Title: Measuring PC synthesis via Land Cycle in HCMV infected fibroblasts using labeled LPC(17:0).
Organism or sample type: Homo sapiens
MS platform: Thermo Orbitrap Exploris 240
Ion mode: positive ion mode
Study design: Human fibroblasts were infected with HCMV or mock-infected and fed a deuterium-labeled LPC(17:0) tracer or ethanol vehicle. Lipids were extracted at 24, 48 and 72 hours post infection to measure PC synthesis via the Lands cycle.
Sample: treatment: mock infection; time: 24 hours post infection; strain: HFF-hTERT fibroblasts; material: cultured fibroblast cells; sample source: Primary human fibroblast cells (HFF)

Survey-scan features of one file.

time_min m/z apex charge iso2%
9.19 906.2580 6.8e5 1 58
9.21 638.6445 1.2e5 1 -
9.23 830.6627 5.8e5 1 14
9.23 852.6443 2.9e5 1 -
9.23 874.6258 1.4e5 1 -
9.27 777.7603 7.4e5 1 14
9.27 694.6815 1.6e5 1 -
9.27 709.7174 1.4e5 1 -
9.27 694.6507 1.2e5 - -
9.27 856.6779 1.1e5 1 -
9.27 716.6327 1.0e5 - -
9.27 750.5426 7.2e4 - -
9.27 664.6603 6.3e4 - -
9.27 299.0616 5.9e4 - -
9.28 676.6400 7.2e5 1 -
9.28 737.7489 5.6e5 1 -
9.28 870.6935 5.6e5 1 17
9.28 688.5998 3.2e5 1 -
9.28 614.6232 2.9e5 1 -
9.28 776.7641 2.2e5 - -
9.28 740.6134 1.5e5 - -
9.28 675.6456 1.4e5 - -
9.28 697.6265 1.3e5 - -
9.28 763.7446 1.3e5 - -
9.28 690.6560 9.8e4 - -
9.28 723.7330 9.7e4 - -
9.28 769.6735 9.2e4 - -
9.28 735.7139 9.2e4 - -
9.28 768.6708 8.9e4 - -
9.28 795.7709 8.9e4 - -
9.28 749.7484 8.7e4 - -
9.28 791.7760 8.2e4 - -
9.28 710.6442 7.6e4 - -
9.30 679.4302 4.7e5 1 -
9.30 780.5505 2.7e5 1 -
9.30 852.6830 2.4e5 1 20
9.30 828.6835 1.0e5 - -
9.31 897.7126 8.8e4 - -
9.32 698.6417 4.7e5 1 -
9.32 777.7796 2.0e5 - -
9.32 920.7091 1.2e5 - -
9.32 760.5301 7.6e4 - -
9.34 691.5266 4.7e5 1 -
9.34 752.6756 3.5e5 1 -
9.34 697.6079 3.2e5 1 -
9.34 653.5710 1.9e5 - -
9.34 743.5399 1.5e5 - -
9.34 692.6180 1.1e5 - -
9.34 646.4733 5.9e4 - -
9.35 580.6025 2.7e5 - -
9.35 843.7303 2.0e5 1 22
9.36 698.6646 6.5e5 1 -
9.36 1300.1228 5.0e5 1 51
9.36 784.7175 2.3e5 1 -
9.36 878.6984 2.2e5 - -
9.36 713.5459 1.6e5 - -
9.36 620.5610 1.5e5 - -
9.36 814.7103 1.0e5 - -
9.36 537.4875 1.0e5 - -
9.36 1295.1674 1.0e5 - -
9.36 812.6963 6.8e4 - -
9.36 790.4929 6.8e4 - -
9.36 912.7637 6.2e4 - -
9.38 1267.1720 6.9e5 1 -
9.38 770.7024 5.9e5 1 -
9.38 724.6807 5.3e5 1 -
9.38 669.6135 4.9e5 - -
9.38 625.5763 4.7e5 1 -
9.38 686.6088 4.0e5 1 -
9.38 705.5164 3.9e5 1 41
9.38 1037.8342 3.3e5 1 -
9.38 732.5355 3.2e5 1 -
9.38 783.5322 2.9e5 1 -
9.38 709.5283 2.3e5 1 -
9.38 896.7095 1.7e5 - -
9.38 777.5155 1.6e5 1 -
9.38 769.7066 1.5e5 - -
9.38 728.6555 1.5e5 - -
9.38 1032.8782 1.2e5 - -
9.38 880.8306 1.2e5 - -
9.38 851.5193 1.1e5 - -
9.38 700.6246 1.1e5 - -
9.38 1187.9967 9.1e4 - -
9.38 730.6161 8.8e4 - -
9.38 800.5225 8.5e4 - -
9.38 1005.7351 6.5e4 - -
9.38 371.3156 5.9e4 - -
9.38 772.2728 5.8e4 - -
9.38 427.3687 5.7e4 - -
9.38 228.9653 5.6e4 - -
9.39 656.6182 3.5e5 1 -
9.39 691.5641 2.2e5 1 -
9.39 879.7017 2.1e5 - -
9.39 685.6160 1.9e5 - -
9.39 1023.7454 1.2e5 - -
9.39 921.7122 1.1e5 - -
9.39 783.7238 1.0e5 - -
9.39 794.6861 1.0e5 1 -
9.39 531.4623 8.9e4 - -
9.39 902.6984 8.3e4 - -
9.39 902.8144 7.0e4 - -
9.39 846.6712 6.7e4 - -
9.41 928.7583 1.3e5 1 -
9.41 685.4351 8.0e4 - -
9.41 700.6715 6.3e4 - -
9.42 846.2911 3.3e5 1 51
9.42 656.6311 8.5e4 - -
9.42 735.7694 7.3e4 - -
9.43 674.6416 1.7e5 1 -
9.43 753.7800 1.1e5 - -
9.43 668.6181 5.7e4 - -
9.46 822.6722 7.5e4 - -
9.46 367.3358 7.2e4 - -
9.47 814.6679 8.5e4 - -
9.47 660.6654 7.5e4 - -
9.49 664.6602 2.0e5 1 -
9.49 696.6133 1.9e5 1 -
9.49 780.7069 1.1e5 1 -
9.49 385.3466 1.1e5 - -
9.49 689.5841 9.9e4 1 -
9.49 684.6285 9.3e4 - -
9.49 678.6756 7.2e4 - -
9.49 768.7217 5.7e4 - -
9.50 646.6496 2.1e5 1 -
9.50 686.6426 1.3e5 1 -
9.51 980.2771 4.7e5 1 67
9.53 840.6832 6.0e4 1 -
9.54 651.6074 6.2e4 - -
9.57 703.5845 7.2e5 1 10
9.57 768.7069 2.8e5 1 13
9.57 741.6794 1.4e5 1 -
9.57 537.4877 1.2e5 - -
9.57 510.4598 9.4e4 - -
9.57 719.5581 8.9e4 1 -
9.57 725.6391 5.9e4 - -
9.58 854.6992 9.0e4 1 -
9.58 538.4911 7.5e4 - -
9.58 324.3259 6.2e4 - -
9.60 608.5976 2.2e5 1 -
9.60 856.7232 1.0e5 1 -
9.60 940.8164 6.5e4 - -
9.60 663.6115 5.9e4 - -
9.61 709.7176 1.6e5 1 -
9.61 621.5813 6.9e4 - -
9.61 740.7126 6.4e4 - -
9.61 846.6942 5.9e4 - -
9.62 872.7094 2.4e5 - -
9.62 830.6994 9.9e4 1 -
9.62 904.7588 6.2e4 1 -
9.64 699.5958 9.8e4 1 -
9.64 914.7797 6.0e4 - -
9.64 858.6934 5.7e4 1 -
9.67 579.4020 6.6e4 - -
9.68 873.7126 1.4e5 1 -
9.68 930.7744 8.2e4 1 -
9.71 622.5767 6.2e4 - -
9.73 678.6755 2.6e5 1 -
9.73 660.6651 2.5e5 1 14
9.73 700.6573 1.5e5 1 -
9.73 779.7958 6.8e4 1 -
9.75 881.7175 6.3e4 - -
9.76 898.7248 1.6e5 - -
9.76 920.3099 1.3e5 - -
9.76 921.3108 1.3e5 1 -
9.76 636.6652 6.9e4 - -
9.79 880.7147 9.2e4 - -
9.80 481.4250 4.4e5 1 -
9.80 367.3359 6.3e4 - -
9.82 509.4563 7.1e5 1 6
9.82 1054.2957 4.8e5 1 77
9.82 537.4876 4.8e5 1 -
9.82 719.5581 3.1e5 1 -
9.82 725.6391 2.1e5 1 -
9.82 780.7068 1.9e5 1 -
9.82 681.6022 1.1e5 - -
9.82 628.6023 1.1e5 1 -
9.82 771.5712 1.1e5 1 -
9.82 899.7281 9.6e4 - -
9.82 788.5616 6.3e4 - -
9.83 635.5969 5.0e5 1 -
9.83 675.5892 3.8e5 1 -
9.83 754.7275 3.0e5 1 -
9.83 670.6340 2.2e5 1 -
9.83 660.6139 2.0e5 1 -
9.83 584.5611 1.2e5 - -
9.87 680.6910 6.3e4 - -
9.88 685.4144 1.1e5 - -
9.88 669.4403 7.8e4 - -
9.88 451.4872 6.8e4 - -
9.91 760.6439 9.5e4 1 -
9.94 724.6446 1.5e5 1 -
9.94 808.7381 7.6e4 1 -
9.95 722.6654 5.8e4 - -
9.95 932.7900 5.7e4 1 -
9.97 748.5270 5.8e4 1 -
9.99 915.7642 5.8e4 2 -
10.01 724.5271 2.0e5 1 -
10.01 1002.7486 8.8e4 1 -
10.02 884.7536 9.1e4 1 -
10.06 687.6757 7.5e4 1 -
